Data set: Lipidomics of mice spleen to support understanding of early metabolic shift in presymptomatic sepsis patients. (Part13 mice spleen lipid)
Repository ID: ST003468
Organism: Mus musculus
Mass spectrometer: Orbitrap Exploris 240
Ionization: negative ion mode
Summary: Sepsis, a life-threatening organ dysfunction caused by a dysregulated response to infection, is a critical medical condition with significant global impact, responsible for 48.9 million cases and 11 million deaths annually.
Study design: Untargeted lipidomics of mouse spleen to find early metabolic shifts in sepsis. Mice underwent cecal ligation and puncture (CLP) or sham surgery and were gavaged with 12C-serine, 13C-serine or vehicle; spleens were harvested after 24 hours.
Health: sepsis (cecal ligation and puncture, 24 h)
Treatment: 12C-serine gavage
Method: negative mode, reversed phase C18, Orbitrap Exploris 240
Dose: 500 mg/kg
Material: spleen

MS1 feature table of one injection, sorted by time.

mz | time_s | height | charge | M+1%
1268.225 | 834 | 2.8e6 | - | -
707.594 | 834 | 1.0e6 | 1 | 49
1372.151 | 834 | 5.4e5 | - | -
806.606 | 834 | 5.4e5 | - | -
1353.196 | 834 | 4.7e5 | 1 | 106
1328.176 | 835 | 2.2e6 | 1 | 74
680.575 | 835 | 1.9e6 | 1 | 56
1326.193 | 835 | 1.8e6 | - | -
1338.193 | 835 | 1.3e6 | - | -
1271.223 | 835 | 7.4e5 | - | -
1071.168 | 835 | 6.9e5 | - | -
1073.163 | 835 | 6.4e5 | - | -
1349.220 | 835 | 5.5e5 | - | -
1386.168 | 835 | 5.1e5 | 1 | 124
1248.500 | 836 | 2.6e6 | 1 | 81
1248.118 | 836 | 2.3e6 | - | -
1026.250 | 836 | 2.2e6 | 1 | 98
1011.200 | 836 | 2.2e6 | 1 | 89
1248.463 | 836 | 1.5e6 | - | -
1273.303 | 836 | 1.4e6 | - | -
664.588 | 836 | 1.1e6 | - | -
304.914 | 836 | 1.0e6 | - | -
378.918 | 836 | 9.1e5 | - | -
1346.220 | 836 | 8.4e5 | 1 | 106
312.083 | 836 | 7.7e5 | - | -
877.214 | 836 | 7.6e5 | - | -
1015.199 | 836 | 7.5e5 | - | -
312.582 | 836 | 6.9e5 | - | -
227.495 | 836 | 5.7e5 | - | -
653.089 | 836 | 4.4e5 | - | -
1101.260 | 837 | 2.4e6 | 1 | 110
522.083 | 837 | 2.4e6 | 1 | 51
1274.305 | 837 | 2.0e6 | 1 | 96
299.044 | 837 | 1.8e6 | - | -
1330.168 | 837 | 1.4e6 | 1 | 97
203.074 | 837 | 1.4e6 | - | -
1270.225 | 837 | 1.2e6 | - | -
1261.285 | 837 | 9.3e5 | 1 | 101
1283.287 | 837 | 8.0e5 | - | -
878.214 | 837 | 7.9e5 | - | -
879.212 | 837 | 7.1e5 | 1 | 58
312.332 | 837 | 7.1e5 | - | -
1260.286 | 837 | 7.0e5 | - | -
201.071 | 837 | 6.7e5 | - | -
1254.210 | 837 | 6.7e5 | - | -
1281.294 | 837 | 6.2e5 | - | -
311.832 | 837 | 5.7e5 | - | -
1208.062 | 837 | 5.2e5 | - | -
729.178 | 837 | 3.6e5 | - | -
508.876 | 837 | 3.1e5 | - | -
1327.190 | 837 | 1.8e6 | - | -
845.675 | 837 | 1.8e6 | 1 | 51
935.111 | 837 | 1.5e6 | 1 | 78
1106.250 | 837 | 5.0e5 | - | -
1401.226 | 837 | 4.8e5 | - | -
1014.198 | 838 | 1.2e6 | - | -
1336.196 | 839 | 9.3e5 | - | -
1348.226 | 839 | 8.2e5 | - | -
672.100 | 839 | 7.6e5 | - | -
1209.167 | 839 | 6.4e5 | - | -
593.122 | 839 | 6.0e5 | - | -
673.098 | 839 | 5.4e5 | - | -
1280.299 | 839 | 4.8e5 | - | -
1057.047 | 839 | 3.5e5 | - | -
1113.305 | 839 | 3.3e5 | - | -
1269.222 | 839 | 2.0e6 | - | -
671.099 | 839 | 9.8e5 | - | -
1183.269 | 839 | 7.5e5 | 1 | 102
1323.105 | 839 | 7.2e5 | 1 | 99
1339.190 | 839 | 6.9e5 | 1 | 78
1205.068 | 839 | 6.8e5 | 1 | 96
1241.139 | 839 | 4.2e5 | - | -
1184.131 | 839 | 3.5e5 | - | -
1354.299 | 839 | 2.8e5 | - | -
1253.067 | 839 | 2.8e5 | - | -
1389.165 | 839 | 2.7e5 | - | -
1194.159 | 840 | 6.6e5 | 1 | 95
1326.101 | 840 | 3.9e5 | - | -
1186.130 | 840 | 3.4e5 | - | -
1202.192 | 840 | 3.1e5 | - | -
1383.213 | 840 | 3.1e5 | 1 | 68
1207.170 | 841 | 1.9e6 | - | -
1180.176 | 841 | 1.9e6 | 1 | 56
1380.220 | 841 | 5.6e5 | - | -
806.606 | 841 | 3.5e5 | - | -
1298.112 | 841 | 3.3e5 | - | -
1302.209 | 841 | 3.0e5 | - | -
1333.165 | 841 | 2.8e5 | - | -
996.077 | 841 | 1.3e6 | 1 | 86
1132.133 | 841 | 5.0e5 | 1 | 94
1131.132 | 841 | 3.6e5 | - | -
1305.210 | 841 | 3.0e5 | - | -
1041.084 | 841 | 2.9e5 | 1 | 92
995.077 | 842 | 1.3e6 | - | -
1014.089 | 842 | 3.0e5 | 1 | 74
1234.260 | 843 | 1.3e6 | 1 | 101
803.105 | 843 | 1.0e6 | - | -
1233.263 | 843 | 8.3e5 | - | -
811.126 | 843 | 3.6e5 | 1 | 66
1330.037 | 843 | 2.8e5 | - | -
1013.089 | 843 | 2.7e5 | - | -
1146.134 | 843 | 1.4e6 | 1 | 74
1144.133 | 843 | 1.3e6 | 1 | 77
1154.165 | 843 | 1.3e6 | 1 | 108
1125.208 | 843 | 7.4e5 | 1 | 90
1122.240 | 843 | 6.3e5 | 1 | 68
856.688 | 843 | 3.3e5 | - | -
1083.239 | 843 | 3.3e5 | 1 | 41
1114.228 | 844 | 4.8e5 | - | -
325.184 | 844 | 4.7e5 | - | -
637.590 | 844 | 2.7e5 | - | -
1243.238 | 845 | 6.3e5 | - | -
1404.128 | 846 | 2.9e5 | 1 | 97
720.371 | 846 | 2.9e5 | - | -
1372.163 | 847 | 7.8e5 | - | -
935.111 | 847 | 1.1e6 | 1 | 83
678.604 | 847 | 6.5e5 | 1 | 39
1206.092 | 847 | 6.1e5 | 1 | 77
1185.183 | 847 | 5.3e5 | 1 | 96
1214.127 | 847 | 5.2e5 | 1 | 114
1225.224 | 847 | 4.5e5 | 1 | 70
1277.297 | 847 | 4.4e5 | 1 | 120
692.619 | 847 | 3.8e5 | - | -
953.122 | 847 | 3.3e5 | - | -
1153.188 | 848 | 2.6e6 | 1 | 76
1229.204 | 848 | 2.0e6 | 1 | 101
1151.192 | 848 | 1.8e6 | 1 | 102
1181.199 | 848 | 6.0e5 | 1 | 54
1204.098 | 848 | 4.4e5 | - | -
1224.228 | 848 | 3.1e5 | - | -
756.590 | 848 | 3.0e5 | - | -
1150.144 | 848 | 5.4e5 | - | -
1373.170 | 848 | 5.4e5 | 1 | 66
1139.241 | 848 | 5.3e5 | 1 | 86
1354.311 | 848 | 3.6e5 | - | -
1345.160 | 849 | 6.5e5 | 1 | 72
435.082 | 849 | 3.9e5 | - | -
1343.159 | 849 | 3.9e5 | 1 | 113
832.641 | 849 | 3.0e5 | - | -
842.672 | 850 | 2.2e6 | 1 | 52
1241.236 | 850 | 1.3e6 | 1 | 97
1319.257 | 850 | 1.1e6 | 1 | 122
995.078 | 850 | 1.0e6 | 1 | 97
389.076 | 850 | 8.1e5 | 1 | 30
1285.192 | 850 | 6.6e5 | 1 | 78
1284.194 | 850 | 4.7e5 | - | -
1259.178 | 850 | 4.2e5 | 1 | 68
910.659 | 850 | 3.9e5 | 1 | 58
1283.192 | 850 | 3.4e5 | - | -
1422.178 | 850 | 3.0e5 | - | -
1041.085 | 850 | 3.0e5 | - | -
521.083 | 850 | 2.3e6 | 1 | 52
611.132 | 850 | 7.5e5 | 1 | 56
1011.200 | 850 | 6.6e5 | - | -
1013.199 | 850 | 6.2e5 | - | -
1072.167 | 850 | 5.4e5 | 1 | 98
1071.168 | 850 | 4.9e5 | - | -
1363.204 | 850 | 4.2e5 | - | -
1306.213 | 850 | 3.2e5 | - | -
1255.218 | 850 | 2.8e5 | - | -
1144.206 | 851 | 8.6e5 | 1 | 90
1401.191 | 851 | 8.6e5 | - | -
1143.208 | 851 | 7.5e5 | - | -
1009.129 | 851 | 5.5e5 | 1 | 96
1101.190 | 852 | 1.9e6 | 1 | 67
1146.096 | 852 | 1.7e6 | 1 | 101
1145.095 | 852 | 1.4e6 | - | -
1402.181 | 852 | 1.2e6 | 1 | 116
1192.101 | 852 | 7.1e5 | 1 | 90
1271.230 | 852 | 6.6e5 | - | -
310.931 | 852 | 5.8e5 | - | -
1191.101 | 852 | 5.5e5 | - | -
787.074 | 852 | 5.5e5 | - | -
1423.247 | 852 | 4.6e5 | - | -
596.101 | 852 | 4.5e5 | 1 | 54
1174.208 | 852 | 4.1e5 | - | -
1357.188 | 852 | 2.0e6 | 1 | 54
203.087 | 852 | 1.7e6 | - | -
242.943 | 852 | 9.1e5 | - | -
1334.301 | 852 | 7.7e5 | 1 | 88
203.074 | 852 | 5.6e5 | - | -
315.058 | 852 | 3.7e5 | - | -
1267.141 | 852 | 3.3e5 | - | -
952.163 | 852 | 3.0e5 | - | -
1353.192 | 853 | 2.7e6 | - | -
1100.273 | 853 | 2.2e6 | 1 | 86
1414.152 | 853 | 2.0e6 | 1 | 112
298.046 | 853 | 2.0e6 | - | -
1323.115 | 853 | 1.8e6 | 1 | 81
1099.272 | 853 | 1.8e6 | - | -
1347.322 | 853 | 1.6e6 | 1 | 101
1321.536 | 853 | 1.6e6 | 1 | 108
1429.116 | 853 | 1.5e6 | - | -
1321.121 | 853 | 1.3e6 | - | -
299.043 | 853 | 1.2e6 | - | -
951.234 | 853 | 1.0e6 | 1 | 84
671.099 | 853 | 9.8e5 | 1 | 53
1357.298 | 853 | 8.2e5 | - | -
1473.126 | 853 | 7.9e5 | 1 | 95
803.196 | 853 | 5.7e5 | - | -
1432.120 | 853 | 5.6e5 | 1 | 67
206.997 | 853 | 5.5e5 | - | -
330.838 | 853 | 5.4e5 | - | -
804.196 | 853 | 5.4e5 | 1 | 76
330.588 | 853 | 5.1e5 | - | -
1366.211 | 853 | 4.7e5 | - | -
955.230 | 853 | 4.7e5 | - | -
331.087 | 853 | 4.4e5 | - | -
1352.121 | 853 | 3.8e5 | - | -
1437.310 | 853 | 3.7e5 | - | -
330.338 | 853 | 3.5e5 | - | -
1264.248 | 853 | 3.3e5 | - | -
1208.067 | 853 | 2.9e5 | - | -
1360.185 | 853 | 2.9e5 | - | -
730.178 | 853 | 2.8e5 | - | -
201.071 | 853 | 2.8e5 | - | -
227.022 | 853 | 2.8e5 | - | -
445.084 | 854 | 1.6e6 | - | -
1129.264 | 854 | 1.5e6 | 1 | 100
1413.150 | 854 | 1.1e6 | - | -
1405.187 | 854 | 8.2e5 | 1 | 65
462.116 | 854 | 8.1e5 | - | -
446.085 | 854 | 8.1e5 | - | -
1039.217 | 854 | 6.8e5 | 1 | 71
1355.306 | 854 | 5.6e5 | - | -
1440.174 | 854 | 5.5e5 | - | -
1376.245 | 854 | 4.4e5 | 1 | 105
995.666 | 854 | 4.1e5 | - | -
878.215 | 854 | 3.3e5 | 1 | 88
1427.328 | 854 | 3.1e5 | 1 | 98
1337.265 | 854 | 1.9e6 | - | -
447.082 | 854 | 4.9e5 | - | -
463.114 | 854 | 4.5e5 | - | -
817.157 | 854 | 4.5e5 | 1 | 68
727.107 | 854 | 3.5e5 | 1 | 69
849.662 | 854 | 2.8e5 | - | -
927.678 | 855 | 9.8e5 | 1 | 43
1420.245 | 855 | 8.6e5 | 1 | 70
1454.258 | 855 | 4.0e5 | - | -
1452.262 | 855 | 3.1e5 | - | -
1410.215 | 856 | 8.2e5 | 1 | 110
1353.315 | 856 | 7.1e5 | 1 | 82
594.123 | 856 | 3.1e5 | - | -
806.104 | 856 | 2.9e5 | - | -
595.100 | 856 | 7.0e5 | - | -
1443.256 | 856 | 6.5e5 | 1 | 141
641.106 | 856 | 2.8e5 | - | -
1161.165 | 857 | 2.7e6 | - | -
893.155 | 857 | 2.3e6 | 1 | 88
1285.193 | 857 | 8.0e5 | 1 | 71
1326.200 | 857 | 7.8e5 | - | -
1427.114 | 857 | 6.9e5 | - | -
1325.201 | 857 | 5.3e5 | - | -
1243.243 | 857 | 4.3e5 | 1 | 110
1242.238 | 857 | 2.8e5 | - | -
1164.161 | 857 | 2.7e5 | - | -
1144.207 | 858 | 8.7e5 | 1 | 105
1143.206 | 858 | 7.3e5 | - | -
1359.186 | 858 | 5.7e5 | - | -
1330.196 | 858 | 2.8e5 | - | -
803.105 | 858 | 8.1e5 | 1 | 74
1481.141 | 858 | 3.3e5 | 1 | 123
1419.151 | 858 | 3.2e5 | - | -
1433.118 | 858 | 2.9e5 | - | -
1356.190 | 859 | 2.5e6 | - | -
1257.288 | 859 | 1.1e6 | 1 | 111
1258.151 | 859 | 6.5e5 | 1 | 93
1276.212 | 859 | 5.2e5 | 1 | 97
311.169 | 859 | 4.8e5 | - | -
1185.325 | 859 | 4.7e5 | 1 | 104
1256.146 | 859 | 3.7e5 | 1 | 76
1288.240 | 859 | 3.4e5 | - | -
339.200 | 859 | 3.2e5 | - | -
1207.071 | 859 | 3.0e5 | - | -
1405.119 | 859 | 2.8e5 | 1 | 92
1320.260 | 859 | 2.7e5 | - | -
1307.275 | 860 | 6.9e5 | - | -
1308.277 | 861 | 9.1e5 | 1 | 103
1345.160 | 862 | 1.1e6 | - | -
1347.159 | 862 | 7.1e5 | 1 | 65
1343.162 | 862 | 5.4e5 | 1 | 121
1355.288 | 862 | 4.0e5 | - | -
1421.172 | 863 | 8.5e5 | 1 | 127
1384.275 | 863 | 5.3e5 | 1 | 111
791.536 | 863 | 3.9e5 | 1 | 51
705.597 | 863 | 3.4e5 | - | -
771.479 | 863 | 3.2e5 | 1 | 47
1434.217 | 863 | 2.7e5 | - | -
709.610 | 863 | 2.6e6 | 1 | 44
760.607 | 863 | 9.5e5 | 1 | 56
781.507 | 863 | 4.7e5 | - | -
1346.161 | 864 | 8.7e5 | - | -
206.973 | 864 | 6.8e5 | - | -
1463.206 | 864 | 5.8e5 | 1 | 60
1356.285 | 864 | 4.7e5 | 1 | 114
924.674 | 865 | 1.2e6 | 1 | 54
846.659 | 865 | 1.1e6 | 1 | 54
1372.161 | 865 | 8.4e5 | 1 | 56
656.575 | 865 | 7.2e5 | 1 | 54
1435.216 | 865 | 4.3e5 | 1 | 79
873.677 | 865 | 4.1e5 | - | -
1280.280 | 865 | 3.9e5 | 1 | 90
1225.224 | 865 | 6.3e5 | 1 | 90
1223.227 | 865 | 4.5e5 | 1 | 90
992.661 | 865 | 3.8e5 | 1 | 58
1303.239 | 866 | 8.9e5 | 1 | 63
1477.207 | 866 | 8.0e5 | - | -
1301.246 | 866 | 6.4e5 | 1 | 107
1265.139 | 866 | 5.4e5 | 1 | 65
1343.262 | 866 | 5.2e5 | 1 | 57
1368.150 | 867 | 2.2e6 | 1 | 106
744.140 | 867 | 1.4e6 | - | -
1396.529 | 867 | 1.1e6 | - | -
875.144 | 867 | 8.0e5 | 1 | 85
1427.112 | 867 | 7.9e5 | - | -
1474.211 | 867 | 4.3e5 | - | -
1084.147 | 867 | 3.5e5 | - | -
1279.282 | 867 | 3.4e5 | - | -
1099.272 | 867 | 2.6e6 | - | -
965.194 | 867 | 2.0e6 | 1 | 73
298.047 | 867 | 1.7e6 | - | -
1173.289 | 867 | 1.7e6 | 1 | 74
1396.121 | 867 | 1.3e6 | - | -
1421.346 | 867 | 1.1e6 | 1 | 111
299.043 | 867 | 1.0e6 | - | -
1395.574 | 867 | 9.7e5 | 1 | 132
877.215 | 867 | 7.1e5 | 1 | 83
1475.213 | 867 | 6.9e5 | 1 | 135
1443.240 | 867 | 6.6e5 | - | -
803.196 | 867 | 6.4e5 | 1 | 47
803.104 | 867 | 5.5e5 | - | -
951.233 | 867 | 4.5e5 | - | -
1396.638 | 867 | 4.3e5 | - | -
1451.263 | 867 | 4.0e5 | - | -
349.343 | 867 | 3.8e5 | - | -
349.093 | 867 | 3.5e5 | - | -
1241.144 | 867 | 3.5e5 | - | -
1431.321 | 867 | 3.0e5 | - | -
954.229 | 867 | 3.0e5 | - | -
349.592 | 867 | 2.9e5 | - | -
1405.230 | 867 | 2.9e5 | - | -
576.863 | 867 | 2.7e5 | - | -
1463.331 | 868 | 2.7e6 | 1 | 137
1457.203 | 868 | 1.7e6 | 1 | 129
1367.149 | 868 | 1.5e6 | - | -
1025.249 | 868 | 8.9e5 | 1 | 93
203.087 | 868 | 8.8e5 | - | -
1264.142 | 868 | 6.2e5 | - | -
1408.322 | 868 | 5.9e5 | 1 | 115
1373.156 | 868 | 5.2e5 | - | -
206.997 | 868 | 4.7e5 | - | -
446.905 | 868 | 4.3e5 | - | -
203.074 | 868 | 3.5e5 | - | -
1352.121 | 868 | 3.0e5 | - | -
1478.207 | 869 | 9.1e5 | 1 | 61
1255.217 | 869 | 3.1e5 | - | -
1488.226 | 869 | 4.3e5 | - | -
1494.261 | 869 | 3.2e5 | - | -
1484.235 | 870 | 4.8e5 | 1 | 121
1427.340 | 870 | 3.8e5 | - | -
1009.131 | 870 | 3.6e5 | - | -
1361.207 | 873 | 1.2e6 | 1 | 103
1283.194 | 873 | 1.1e6 | 1 | 113
1384.109 | 873 | 3.1e5 | 1 | 105
694.635 | 874 | 1.1e6 | 1 | 57
1314.204 | 874 | 5.6e5 | 1 | 76
684.606 | 874 | 3.1e5 | 1 | 50
1376.247 | 874 | 3.0e5 | - | -
1254.214 | 875 | 7.5e5 | - | -
1331.304 | 876 | 8.1e5 | 1 | 113
1118.211 | 876 | 6.4e5 | - | -
1332.172 | 876 | 5.4e5 | 1 | 96
1425.339 | 876 | 4.3e5 | 1 | 128
1259.345 | 876 | 3.5e5 | 1 | 121
1488.294 | 876 | 2.8e5 | 1 | 105
1204.175 | 876 | 2.7e5 | 1 | 81
1025.162 | 876 | 1.3e6 | 1 | 92
1115.211 | 876 | 8.0e5 | - | -
1342.197 | 876 | 6.9e5 | 1 | 105
1350.234 | 876 | 4.7e5 | 1 | 109
1360.266 | 876 | 3.5e5 | - | -
1330.174 | 876 | 3.2e5 | 1 | 108
1097.201 | 877 | 2.7e6 | 1 | 107
1301.244 | 877 | 7.0e5 | 1 | 116
1381.304 | 877 | 4.7e5 | 1 | 130
1225.226 | 878 | 8.7e5 | 1 | 85
1223.228 | 878 | 6.2e5 | 1 | 110
1353.194 | 880 | 2.8e5 | - | -
1475.125 | 880 | 2.7e5 | - | -
680.620 | 880 | 1.0e6 | 1 | 47
1495.360 | 880 | 3.7e5 | 1 | 99
1025.251 | 880 | 3.1e5 | - | -
1283.099 | 880 | 3.0e5 | 1 | 54
241.056 | 881 | 2.2e6 | - | -
387.097 | 881 | 1.4e6 | 1 | 35
298.047 | 881 | 1.3e6 | - | -
952.233 | 881 | 8.3e5 | 1 | 86
299.044 | 881 | 7.9e5 | - | -
1470.612 | 881 | 7.8e5 | 2 | 115
877.214 | 881 | 7.6e5 | 1 | 76
